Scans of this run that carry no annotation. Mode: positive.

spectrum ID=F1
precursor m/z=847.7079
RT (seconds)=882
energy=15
mz[110.072]=476,
mz[120.080]=293,
mz[129.102]=1000,
mz[137.075]=219,
mz[195.114]=200,
mz[251.152]=224,
mz[629.489]=216,
mz[677.150]=202,
mz[684.379]=272,
mz[738.064]=197,
mz[758.394]=204,
mz[763.969]=289,
mz[764.088]=209,
mz[765.224]=207,
mz[776.876]=231,
mz[778.551]=197,
mz[783.539]=188,
mz[787.965]=204,
mz[792.819]=187,
mz[799.552]=399,
mz[800.313]=187,
mz[801.264]=282,
mz[808.012]=316,
mz[816.159]=537,
mz[819.538]=195,
mz[822.091]=187,
mz[826.307]=226,
mz[827.525]=407,
mz[828.034]=198,
mz[829.409]=708,
mz[836.760]=187,
mz[839.614]=222,
mz[841.154]=183,
mz[842.975]=185,
mz[844.441]=258,
mz[845.431]=193
$$$$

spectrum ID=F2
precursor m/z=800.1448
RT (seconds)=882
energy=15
mz[120.081]=364,
mz[129.103]=1000,
mz[130.052]=371,
mz[141.104]=364,
mz[157.096]=508,
mz[169.100]=385,
mz[187.143]=513,
mz[199.077]=356,
mz[257.139]=407,
mz[575.283]=415,
mz[660.364]=624,
mz[678.202]=382,
mz[687.559]=418,
mz[713.849]=594,
mz[714.884]=407,
mz[733.557]=444,
mz[740.110]=411,
mz[740.932]=495,
mz[742.191]=551,
mz[753.132]=356,
mz[754.824]=513,
mz[758.777]=668,
mz[760.092]=385,
mz[767.614]=554,
mz[768.304]=400,
mz[768.805]=359,
mz[774.502]=363,
mz[777.099]=363,
mz[784.881]=374,
mz[787.896]=389,
mz[789.544]=392,
mz[790.708]=521,
mz[793.340]=429,
mz[793.397]=441,
mz[795.544]=513,
mz[798.383]=363
$$$$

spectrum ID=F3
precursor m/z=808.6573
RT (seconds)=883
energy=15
mz[110.072]=1000,
mz[120.080]=585,
mz[129.104]=802,
mz[143.118]=245,
mz[518.423]=493,
mz[617.680]=265,
mz[630.708]=290,
mz[648.318]=535,
mz[685.887]=245,
mz[690.781]=282,
mz[707.346]=279,
mz[722.761]=273,
mz[725.539]=293,
mz[727.401]=459,
mz[742.603]=400,
mz[746.366]=247,
mz[746.955]=338,
mz[751.064]=304,
mz[753.116]=268,
mz[754.406]=265,
mz[762.513]=271,
mz[772.565]=262,
mz[780.752]=380,
mz[781.742]=665,
mz[790.870]=347,
mz[791.540]=338,
mz[792.199]=299,
mz[792.816]=302,
mz[801.383]=290,
mz[802.875]=330,
mz[803.291]=521,
mz[803.411]=749,
mz[803.626]=271,
mz[805.390]=324,
mz[805.634]=366,
mz[806.919]=276
$$$$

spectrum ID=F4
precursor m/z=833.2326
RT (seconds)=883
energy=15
mz[110.072]=632,
mz[126.054]=399,
mz[129.100]=404,
mz[147.068]=708,
mz[155.080]=372,
mz[207.031]=562,
mz[221.083]=640,
mz[266.998]=833,
mz[281.044]=651,
mz[281.053]=1000,
mz[341.018]=779,
mz[355.065]=613,
mz[355.074]=852,
mz[356.066]=887,
mz[357.067]=646,
mz[415.034]=384,
mz[430.085]=362,
mz[639.335]=358,
mz[716.372]=477,
mz[720.162]=480,
mz[725.609]=483,
mz[764.233]=468,
mz[771.828]=718,
mz[776.697]=412,
mz[776.778]=359,
mz[780.647]=449,
mz[781.406]=448,
mz[787.518]=517,
mz[788.662]=935,
mz[792.258]=365,
mz[807.414]=387,
mz[807.967]=474,
mz[816.502]=390,
mz[822.395]=653,
mz[826.649]=520,
mz[828.558]=378
$$$$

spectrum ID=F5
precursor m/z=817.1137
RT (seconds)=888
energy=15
mz[120.081]=616,
mz[129.064]=201,
mz[129.101]=1000,
mz[136.078]=206,
mz[159.094]=232,
mz[209.094]=318,
mz[226.113]=207,
mz[332.871]=292,
mz[638.265]=369,
mz[644.344]=317,
mz[657.755]=204,
mz[676.371]=208,
mz[707.189]=229,
mz[711.793]=231,
mz[763.382]=435,
mz[766.077]=222,
mz[766.659]=303,
mz[773.653]=352,
mz[775.627]=228,
mz[784.654]=220,
mz[798.384]=232,
mz[804.413]=297,
mz[807.938]=259,
mz[808.319]=220,
mz[809.895]=229,
mz[810.714]=208,
mz[810.841]=255,
mz[811.107]=204,
mz[812.402]=412,
mz[812.609]=206,
mz[812.955]=225,
mz[813.644]=352,
mz[814.583]=295,
mz[815.128]=209,
mz[815.303]=327,
mz[817.105]=500
$$$$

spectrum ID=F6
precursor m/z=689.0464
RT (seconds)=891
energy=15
mz[110.071]=152,
mz[120.082]=1000,
mz[129.102]=967,
mz[136.075]=569,
mz[138.055]=287,
mz[139.085]=131,
mz[167.118]=238,
mz[184.106]=161,
mz[199.111]=163,
mz[201.124]=167,
mz[209.092]=432,
mz[225.130]=205,
mz[226.116]=178,
mz[226.156]=159,
mz[240.137]=147,
mz[255.240]=191,
mz[276.169]=155,
mz[314.134]=152,
mz[314.143]=131,
mz[331.159]=320,
mz[372.184]=150,
mz[490.170]=134,
mz[574.278]=153,
mz[600.292]=246,
mz[601.079]=155,
mz[623.936]=175,
mz[630.355]=153,
mz[635.843]=153,
mz[654.610]=185,
mz[666.026]=138,
mz[668.171]=259,
mz[686.174]=137,
mz[686.429]=191,
mz[686.780]=254,
mz[686.982]=165,
mz[687.370]=298
$$$$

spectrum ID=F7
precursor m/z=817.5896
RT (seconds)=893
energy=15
mz[104.958]=474,
mz[110.071]=461,
mz[120.082]=750,
mz[129.101]=871,
mz[129.106]=474,
mz[136.076]=882,
mz[152.087]=386,
mz[157.118]=490,
mz[159.079]=1000,
mz[178.091]=602,
mz[198.067]=480,
mz[208.111]=385,
mz[209.091]=494,
mz[215.274]=423,
mz[217.862]=404,
mz[234.140]=445,
mz[254.016]=472,
mz[308.758]=534,
mz[332.303]=469,
mz[352.266]=393,
mz[419.144]=396,
mz[439.789]=512,
mz[644.856]=390,
mz[718.160]=445,
mz[720.981]=399,
mz[765.734]=426,
mz[766.414]=458,
mz[768.352]=528,
mz[772.354]=404,
mz[785.399]=623,
mz[792.695]=492,
mz[803.391]=473,
mz[807.732]=391,
mz[811.078]=544,
mz[813.869]=789,
mz[814.711]=782
$$$$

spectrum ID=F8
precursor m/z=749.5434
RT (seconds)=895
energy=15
mz[110.070]=498,
mz[120.079]=516,
mz[129.102]=1000,
mz[136.079]=266,
mz[208.108]=252,
mz[355.177]=284,
mz[518.590]=319,
mz[527.283]=308,
mz[538.289]=268,
mz[596.330]=245,
mz[618.729]=252,
mz[624.662]=255,
mz[631.902]=415,
mz[634.607]=287,
mz[636.551]=298,
mz[637.262]=333,
mz[644.858]=362,
mz[650.324]=277,
mz[650.545]=262,
mz[667.685]=298,
mz[668.518]=610,
mz[669.722]=376,
mz[683.177]=411,
mz[686.172]=735,
mz[686.181]=265,
mz[690.311]=358,
mz[692.897]=273,
mz[695.140]=330,
mz[697.906]=436,
mz[710.889]=259,
mz[712.106]=259,
mz[713.699]=326,
mz[715.890]=266,
mz[726.861]=301,
mz[732.326]=255,
mz[734.605]=259
$$$$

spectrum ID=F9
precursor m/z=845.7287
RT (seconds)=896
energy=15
mz[110.072]=341,
mz[120.082]=237,
mz[129.103]=1000,
mz[136.077]=224,
mz[226.119]=314,
mz[341.144]=214,
mz[481.285]=242,
mz[491.258]=217,
mz[501.290]=286,
mz[597.809]=209,
mz[645.326]=229,
mz[663.104]=294,
mz[702.185]=311,
mz[720.596]=269,
mz[721.080]=284,
mz[758.251]=217,
mz[762.343]=232,
mz[767.259]=341,
mz[773.214]=289,
mz[774.374]=219,
mz[777.382]=259,
mz[778.204]=269,
mz[785.851]=276,
mz[795.992]=234,
mz[807.589]=259,
mz[811.712]=418,
mz[824.220]=316,
mz[826.790]=219,
mz[828.643]=346,
mz[830.779]=222,
mz[835.427]=411,
mz[842.332]=232,
mz[842.467]=406,
mz[842.579]=289,
mz[843.405]=261,
mz[843.738]=212
$$$$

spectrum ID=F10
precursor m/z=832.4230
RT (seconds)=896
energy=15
mz[110.071]=154,
mz[120.082]=100,
mz[129.102]=281,
mz[147.066]=154,
mz[207.032]=261,
mz[221.085]=363,
mz[222.086]=136,
mz[223.087]=116,
mz[226.117]=86,
mz[266.995]=95,
mz[267.005]=142,
mz[281.051]=727,
mz[326.958]=137,
mz[326.969]=90,
mz[341.017]=410,
mz[355.069]=1000,
mz[356.069]=353,
mz[357.065]=209,
mz[400.988]=101,
mz[415.031]=78,
mz[671.323]=139,
mz[749.049]=79,
mz[773.303]=86,
mz[785.520]=90,
mz[787.625]=101,
mz[805.057]=92,
mz[805.801]=80,
mz[807.402]=86,
mz[807.430]=79,
mz[823.856]=98,
mz[824.633]=84,
mz[824.898]=83,
mz[826.431]=78,
mz[829.921]=89,
mz[830.088]=80,
mz[832.425]=86
$$$$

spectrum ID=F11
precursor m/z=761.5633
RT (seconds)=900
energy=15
mz[110.072]=330,
mz[120.082]=827,
mz[129.102]=526,
mz[131.996]=212,
mz[164.083]=219,
mz[207.032]=469,
mz[217.137]=325,
mz[222.084]=245,
mz[238.798]=294,
mz[240.135]=261,
mz[246.203]=245,
mz[257.126]=212,
mz[267.000]=518,
mz[281.049]=1000,
mz[282.053]=659,
mz[283.046]=432,
mz[283.053]=352,
mz[284.045]=252,
mz[328.960]=337,
mz[342.016]=417,
mz[343.012]=296,
mz[357.060]=339,
mz[540.667]=221,
mz[571.091]=226,
mz[584.310]=240,
mz[664.329]=217,
mz[703.367]=221,
mz[721.135]=219,
mz[731.016]=273,
mz[731.382]=233,
mz[734.896]=299,
mz[745.376]=266,
mz[749.851]=353,
mz[750.164]=228,
mz[755.567]=221,
mz[757.397]=396
$$$$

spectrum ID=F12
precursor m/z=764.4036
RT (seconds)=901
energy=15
mz[110.073]=1000,
mz[120.079]=385,
mz[129.066]=354,
mz[129.102]=923,
mz[132.082]=482,
mz[136.075]=367,
mz[183.147]=327,
mz[200.108]=372,
mz[226.120]=405,
mz[233.093]=423,
mz[250.142]=574,
mz[267.891]=661,
mz[317.831]=482,
mz[318.191]=349,
mz[406.397]=643,
mz[477.729]=404,
mz[519.005]=459,
mz[559.786]=376,
mz[608.966]=634,
mz[621.851]=335,
mz[636.140]=395,
mz[652.330]=372,
mz[660.948]=399,
mz[696.994]=367,
mz[702.740]=464,
mz[704.057]=427,
mz[704.763]=335,
mz[705.355]=436,
mz[722.360]=514,
mz[731.226]=876,
mz[742.342]=507,
mz[743.193]=367,
mz[749.534]=367,
mz[752.049]=638,
mz[752.377]=514,
mz[756.936]=441
$$$$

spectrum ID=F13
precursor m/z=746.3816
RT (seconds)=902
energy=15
mz[101.061]=364,
mz[103.933]=387,
mz[107.112]=273,
mz[110.907]=348,
mz[120.079]=216,
mz[120.083]=355,
mz[129.102]=1000,
mz[132.046]=481,
mz[133.066]=334,
mz[137.854]=204,
mz[143.081]=242,
mz[149.922]=234,
mz[170.922]=252,
mz[180.897]=688,
mz[181.007]=254,
mz[195.116]=213,
mz[211.080]=217,
mz[216.198]=233,
mz[226.121]=272,
mz[233.775]=238,
mz[247.213]=337,
mz[268.812]=222,
mz[280.765]=327,
mz[295.893]=275,
mz[425.116]=369,
mz[468.514]=218,
mz[475.005]=218,
mz[520.625]=290,
mz[546.351]=220,
mz[621.351]=224,
mz[624.332]=213,
mz[686.372]=265,
mz[686.763]=249,
mz[686.970]=311,
mz[707.883]=239,
mz[740.678]=350
$$$$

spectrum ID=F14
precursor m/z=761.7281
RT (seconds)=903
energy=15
mz[103.054]=121,
mz[104.054]=126,
mz[115.088]=183,
mz[129.104]=391,
mz[136.078]=181,
mz[147.064]=253,
mz[149.044]=212,
mz[207.034]=157,
mz[221.086]=287,
mz[222.088]=234,
mz[267.000]=367,
mz[281.051]=1000,
mz[282.052]=649,
mz[283.048]=845,
mz[284.053]=142,
mz[285.045]=126,
mz[326.966]=278,
mz[328.964]=223,
mz[341.015]=308,
mz[342.016]=231,
mz[343.009]=221,
mz[344.012]=148,
mz[344.024]=145,
mz[355.066]=125,
mz[356.070]=144,
mz[357.062]=133,
mz[357.069]=170,
mz[417.031]=124,
mz[431.088]=129,
mz[645.015]=130,
mz[740.422]=120,
mz[745.570]=177,
mz[749.184]=303,
mz[757.288]=159,
mz[760.211]=186,
mz[761.734]=149
$$$$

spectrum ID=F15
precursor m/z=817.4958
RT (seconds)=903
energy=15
mz[110.073]=438,
mz[120.080]=525,
mz[129.103]=649,
mz[136.074]=533,
mz[159.091]=422,
mz[187.146]=351,
mz[226.120]=467,
mz[256.986]=541,
mz[420.170]=438,
mz[572.729]=541,
mz[705.395]=690,
mz[709.978]=372,
mz[746.669]=364,
mz[762.916]=612,
mz[767.374]=595,
mz[774.585]=521,
mz[779.778]=504,
mz[780.286]=376,
mz[782.889]=409,
mz[786.967]=446,
mz[787.018]=364,
mz[795.377]=347,
mz[798.059]=442,
mz[800.750]=393,
mz[803.921]=797,
mz[804.382]=1000,
mz[806.279]=516,
mz[808.050]=496,
mz[808.077]=347,
mz[809.553]=376,
mz[811.142]=587,
mz[811.656]=641,
mz[813.245]=364,
mz[813.610]=380,
mz[815.838]=442
$$$$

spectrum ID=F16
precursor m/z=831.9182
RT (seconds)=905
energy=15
mz[136.077]=67,
mz[147.064]=78,
mz[147.069]=102,
mz[149.045]=87,
mz[207.032]=267,
mz[221.084]=621,
mz[222.086]=136,
mz[223.080]=51,
mz[265.019]=36,
mz[266.998]=262,
mz[267.999]=65,
mz[281.050]=600,
mz[282.053]=164,
mz[283.047]=41,
mz[326.959]=54,
mz[326.969]=149,
mz[328.961]=37,
mz[341.017]=240,
mz[342.018]=98,
mz[343.017]=48,
mz[355.069]=1000,
mz[356.069]=347,
mz[357.060]=43,
mz[357.070]=72,
mz[357.078]=34,
mz[400.980]=51,
mz[415.034]=113,
mz[416.035]=53,
mz[429.086]=125,
mz[429.095]=33,
mz[503.106]=31,
mz[504.106]=31,
mz[750.745]=37,
mz[793.775]=30,
mz[795.558]=29,
mz[797.084]=32
$$$$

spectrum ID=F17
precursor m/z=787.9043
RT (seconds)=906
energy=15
mz[129.101]=271,
mz[141.102]=255,
mz[169.169]=232,
mz[184.073]=866,
mz[217.084]=228,
mz[226.113]=289,
mz[237.101]=337,
mz[381.210]=306,
mz[412.182]=268,
mz[426.735]=352,
mz[529.356]=263,
mz[624.352]=445,
mz[636.611]=244,
mz[638.649]=344,
mz[683.322]=406,
mz[683.808]=271,
mz[690.872]=255,
mz[708.355]=309,
mz[712.146]=255,
mz[712.876]=433,
mz[720.052]=271,
mz[739.724]=255,
mz[740.149]=271,
mz[746.364]=449,
mz[754.047]=255,
mz[755.116]=240,
mz[758.955]=263,
mz[764.908]=221,
mz[779.833]=267,
mz[783.117]=244,
mz[783.643]=251,
mz[784.146]=340,
mz[784.388]=503,
mz[784.653]=306,
mz[785.660]=488,
mz[787.905]=1000
$$$$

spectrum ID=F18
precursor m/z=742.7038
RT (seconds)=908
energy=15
mz[102.056]=194,
mz[120.079]=66,
mz[120.084]=73,
mz[129.103]=156,
mz[130.087]=75,
mz[167.079]=112,
mz[172.046]=78,
mz[209.094]=90,
mz[226.116]=67,
mz[226.155]=67,
mz[231.089]=147,
mz[241.082]=77,
mz[355.165]=100,
mz[398.160]=79,
mz[545.291]=68,
mz[566.300]=64,
mz[577.319]=69,
mz[603.722]=90,
mz[624.745]=71,
mz[666.597]=70,
mz[686.362]=82,
mz[688.000]=71,
mz[694.001]=164,
mz[694.333]=138,
mz[700.008]=79,
mz[703.000]=114,
mz[708.132]=153,
mz[709.632]=91,
mz[710.503]=93,
mz[723.381]=70,
mz[728.860]=153,
mz[737.029]=236,
mz[737.054]=91,
mz[737.358]=85,
mz[737.369]=74,
mz[742.707]=1000
$$$$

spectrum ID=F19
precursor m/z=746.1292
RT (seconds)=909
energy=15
mz[120.082]=1000,
mz[129.103]=325,
mz[160.880]=655,
mz[182.133]=376,
mz[210.813]=340,
mz[250.118]=402,
mz[258.162]=335,
mz[285.159]=335,
mz[345.719]=340,
mz[436.256]=371,
mz[493.597]=407,
mz[508.302]=340,
mz[532.899]=407,
mz[611.304]=345,
mz[618.338]=351,
mz[621.368]=351,
mz[639.803]=335,
mz[640.153]=340,
mz[643.573]=387,
mz[647.762]=448,
mz[660.861]=371,
mz[663.103]=675,
mz[673.290]=371,
mz[678.365]=464,
mz[679.768]=485,
mz[684.367]=428,
mz[686.368]=964,
mz[701.365]=412,
mz[708.380]=443,
mz[708.756]=412,
mz[711.686]=479,
mz[719.135]=593,
mz[719.337]=855,
mz[733.027]=417,
mz[740.792]=412,
mz[742.398]=376
$$$$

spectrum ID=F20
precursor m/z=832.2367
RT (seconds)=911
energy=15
mz[103.881]=40,
mz[147.066]=223,
mz[149.045]=65,
mz[207.032]=218,
mz[207.037]=47,
mz[208.034]=45,
mz[221.083]=497,
mz[222.085]=105,
mz[225.043]=38,
mz[266.999]=348,
mz[268.000]=102,
mz[281.051]=709,
mz[282.051]=234,
mz[283.048]=110,
mz[324.986]=46,
mz[326.966]=165,
mz[327.970]=41,
mz[341.017]=294,
mz[342.010]=40,
mz[342.020]=81,
mz[343.010]=47,
mz[355.069]=1000,
mz[356.068]=355,
mz[357.061]=69,
mz[357.072]=90,
mz[400.984]=85,
mz[401.985]=35,
mz[415.028]=73,
mz[415.039]=69,
mz[416.035]=52,
mz[429.087]=115,
mz[430.089]=42,
mz[431.087]=32,
mz[503.100]=45,
mz[806.815]=36,
mz[832.238]=126
$$$$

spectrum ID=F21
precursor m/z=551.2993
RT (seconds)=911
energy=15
mz[102.055]=281,
mz[104.054]=429,
mz[105.055]=193,
mz[129.101]=875,
mz[129.106]=585,
mz[135.889]=276,
mz[137.074]=136,
mz[146.063]=629,
mz[155.082]=168,
mz[174.059]=189,
mz[174.063]=223,
mz[178.801]=136,
mz[199.111]=201,
mz[201.083]=147,
mz[227.111]=150,
mz[240.132]=246,
mz[257.199]=369,
mz[275.207]=265,
mz[303.102]=1000,
mz[315.193]=222,
mz[355.189]=171,
mz[355.200]=410,
mz[356.195]=195,
mz[368.269]=131,
mz[374.133]=659,
mz[383.137]=131,
mz[386.052]=249,
mz[396.739]=129,
mz[403.302]=139,
mz[414.699]=134,
mz[455.761]=282,
mz[456.717]=147,
mz[464.010]=129,
mz[542.297]=136,
mz[548.957]=129,
mz[551.298]=186
$$$$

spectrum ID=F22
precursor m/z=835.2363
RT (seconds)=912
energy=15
mz[147.065]=317,
mz[148.068]=93,
mz[149.045]=128,
mz[207.033]=330,
mz[208.033]=125,
mz[209.030]=161,
mz[221.085]=759,
mz[222.085]=374,
mz[223.082]=369,
mz[266.999]=490,
mz[268.000]=196,
mz[268.993]=137,
mz[269.004]=119,
mz[281.051]=1000,
mz[282.052]=427,
mz[283.045]=442,
mz[283.052]=350,
mz[326.965]=96,
mz[327.967]=94,
mz[341.015]=317,
mz[341.027]=81,
mz[342.008]=78,
mz[342.017]=226,
mz[343.017]=284,
mz[355.068]=960,
mz[356.069]=666,
mz[357.066]=795,
mz[358.066]=432,
mz[359.067]=86,
mz[400.991]=98,
mz[402.979]=101,
mz[431.087]=105,
mz[740.078]=76,
mz[774.411]=77,
mz[832.612]=87,
mz[835.238]=322
$$$$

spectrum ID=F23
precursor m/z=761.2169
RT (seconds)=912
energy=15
mz[147.067]=343,
mz[148.067]=148,
mz[207.031]=153,
mz[207.037]=116,
mz[208.031]=102,
mz[221.084]=451,
mz[221.089]=156,
mz[223.081]=193,
mz[266.998]=154,
mz[268.000]=148,
mz[268.997]=224,
mz[281.051]=1000,
mz[282.051]=556,
mz[283.044]=534,
mz[283.052]=470,
mz[284.046]=120,
mz[324.987]=121,
mz[326.965]=145,
mz[328.963]=117,
mz[341.018]=494,
mz[342.016]=341,
mz[343.009]=193,
mz[343.017]=362,
mz[343.024]=113,
mz[344.018]=165,
mz[356.076]=96,
mz[416.034]=132,
mz[417.035]=181,
mz[417.043]=93,
mz[429.084]=111,
mz[431.084]=181,
mz[504.105]=123,
mz[505.109]=162,
mz[506.111]=164,
mz[710.322]=94,
mz[761.226]=157
$$$$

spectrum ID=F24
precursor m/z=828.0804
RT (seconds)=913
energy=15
mz[129.101]=460,
mz[165.921]=389,
mz[222.123]=388,
mz[226.116]=473,
mz[240.133]=327,
mz[355.071]=324,
mz[457.242]=282,
mz[597.642]=327,
mz[675.671]=282,
mz[693.564]=334,
mz[705.347]=350,
mz[712.053]=240,
mz[717.382]=479,
mz[732.366]=240,
mz[741.875]=249,
mz[746.173]=295,
mz[763.200]=457,
mz[764.390]=273,
mz[764.794]=337,
mz[766.105]=298,
mz[771.901]=249,
mz[772.963]=272,
mz[777.388]=288,
mz[778.369]=282,
mz[787.554]=259,
mz[789.420]=709,
mz[791.461]=282,
mz[808.237]=331,
mz[810.403]=298,
mz[810.573]=385,
mz[810.745]=939,
mz[821.900]=298,
mz[825.096]=343,
mz[825.180]=269,
mz[828.078]=1000,
mz[828.092]=412
$$$$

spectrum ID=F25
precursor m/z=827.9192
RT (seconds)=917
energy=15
mz[120.080]=286,
mz[129.101]=1000,
mz[226.120]=289,
mz[341.021]=304,
mz[355.068]=419,
mz[355.076]=334,
mz[422.185]=377,
mz[531.228]=281,
mz[595.663]=310,
mz[682.957]=419,
mz[706.395]=496,
mz[708.854]=372,
mz[714.995]=391,
mz[715.095]=362,
mz[769.892]=348,
mz[787.816]=357,
mz[797.768]=291,
mz[807.744]=453,
mz[810.749]=367,
mz[811.652]=286,
mz[812.879]=319,
mz[813.297]=396,
mz[814.211]=524,
mz[818.217]=381,
mz[821.079]=310,
mz[822.924]=280,
mz[824.686]=281,
mz[825.079]=338,
mz[825.313]=362,
mz[825.931]=368,
mz[825.960]=298,
mz[826.166]=310,
mz[827.919]=850
$$$$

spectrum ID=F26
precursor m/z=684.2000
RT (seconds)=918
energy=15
mz[147.066]=244,
mz[149.046]=41,
mz[207.029]=257,
mz[207.034]=246,
mz[208.027]=40,
mz[208.035]=68,
mz[209.033]=31,
mz[221.084]=416,
mz[222.087]=76,
mz[223.083]=38,
mz[225.043]=52,
mz[250.969]=31,
mz[265.023]=38,
mz[266.997]=379,
mz[267.995]=58,
mz[268.995]=34,
mz[281.050]=209,
mz[282.052]=70,
mz[283.048]=64,
mz[324.985]=160,
mz[341.018]=1000,
mz[342.017]=341,
mz[343.015]=172,
mz[344.019]=29,
mz[355.069]=379,
mz[356.069]=109,
mz[357.066]=59,
mz[359.030]=31,
mz[384.952]=39,
mz[400.981]=126,
mz[401.983]=37,
mz[429.087]=561,
mz[430.086]=202,
mz[431.086]=119,
mz[684.192]=52,
mz[684.209]=42
$$$$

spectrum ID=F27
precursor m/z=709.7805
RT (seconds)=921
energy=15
mz[104.055]=312,
mz[129.106]=537,
mz[139.025]=331,
mz[139.087]=286,
mz[140.068]=376,
mz[171.101]=273,
mz[197.126]=299,
mz[203.091]=539,
mz[212.104]=344,
mz[219.080]=279,
mz[227.202]=266,
mz[290.270]=370,
mz[310.134]=344,
mz[311.300]=292,
mz[367.103]=830,
mz[387.194]=390,
mz[395.235]=279,
mz[414.257]=344,
mz[585.802]=266,
mz[587.821]=428,
mz[598.290]=435,
mz[601.293]=266,
mz[635.319]=312,
mz[639.314]=513,
mz[645.948]=370,
mz[647.800]=273,
mz[655.937]=474,
mz[656.334]=468,
mz[661.347]=312,
mz[673.409]=325,
mz[687.730]=493,
mz[693.167]=387,
mz[701.780]=578,
mz[705.061]=1000,
mz[705.647]=435,
mz[707.219]=753
$$$$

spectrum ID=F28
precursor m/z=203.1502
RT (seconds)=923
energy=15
mz[112.087]=55,
mz[112.943]=57,
mz[116.070]=486,
mz[120.084]=226,
mz[126.100]=64,
mz[126.910]=61,
mz[128.070]=78,
mz[129.871]=95,
mz[136.114]=113,
mz[137.069]=208,
mz[142.953]=147,
mz[146.059]=78,
mz[146.863]=58,
mz[147.090]=55,
mz[151.101]=205,
mz[151.166]=188,
mz[151.915]=87,
mz[152.065]=95,
mz[153.930]=72,
mz[157.065]=67,
mz[158.126]=264,
mz[158.131]=1000,
mz[159.118]=58,
mz[162.086]=57,
mz[167.044]=64,
mz[168.849]=55,
mz[182.085]=116,
mz[182.207]=84,
mz[187.083]=55,
mz[187.093]=136,
mz[188.084]=162,
mz[189.093]=110,
mz[189.926]=64,
mz[194.183]=139,
mz[198.871]=203,
mz[203.148]=127
$$$$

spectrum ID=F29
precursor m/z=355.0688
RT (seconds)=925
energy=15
mz[125.071]=34,
mz[136.062]=58,
mz[178.967]=28,
mz[206.994]=34,
mz[222.938]=100,
mz[250.967]=839,
mz[251.966]=135,
mz[252.946]=30,
mz[252.963]=35,
mz[252.969]=57,
mz[266.999]=1000,
mz[267.998]=277,
mz[268.134]=41,
mz[268.978]=101,
mz[268.996]=195,
mz[269.979]=84,
mz[270.204]=33,
mz[276.017]=39,
mz[282.067]=34,
mz[285.014]=73,
mz[296.916]=80,
mz[324.980]=57,
mz[324.986]=118,
mz[324.995]=49,
mz[326.962]=34,
mz[326.973]=114,
mz[327.000]=37,
mz[327.061]=34,
mz[337.336]=29,
mz[339.187]=65,
mz[340.199]=61,
mz[341.020]=44,
mz[341.284]=47,
mz[342.274]=45,
mz[344.978]=55,
mz[355.071]=75
$$$$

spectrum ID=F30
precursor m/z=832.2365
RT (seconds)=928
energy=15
mz[147.066]=200,
mz[148.067]=21,
mz[149.044]=26,
mz[207.033]=171,
mz[208.032]=38,
mz[221.084]=428,
mz[222.086]=108,
mz[223.083]=25,
mz[266.999]=303,
mz[268.000]=57,
mz[268.993]=29,
mz[281.050]=699,
mz[282.052]=168,
mz[283.049]=100,
mz[295.101]=23,
mz[326.964]=103,
mz[327.962]=28,
mz[341.017]=299,
mz[342.018]=75,
mz[343.015]=33,
mz[355.069]=1000,
mz[356.069]=245,
mz[357.067]=138,
mz[358.067]=31,
mz[400.985]=55,
mz[401.983]=39,
mz[415.035]=93,
mz[429.087]=83,
mz[503.106]=38,
mz[504.105]=32,
mz[505.104]=21,
mz[832.234]=102
$$$$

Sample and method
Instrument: Waters SYNAPT G2-S
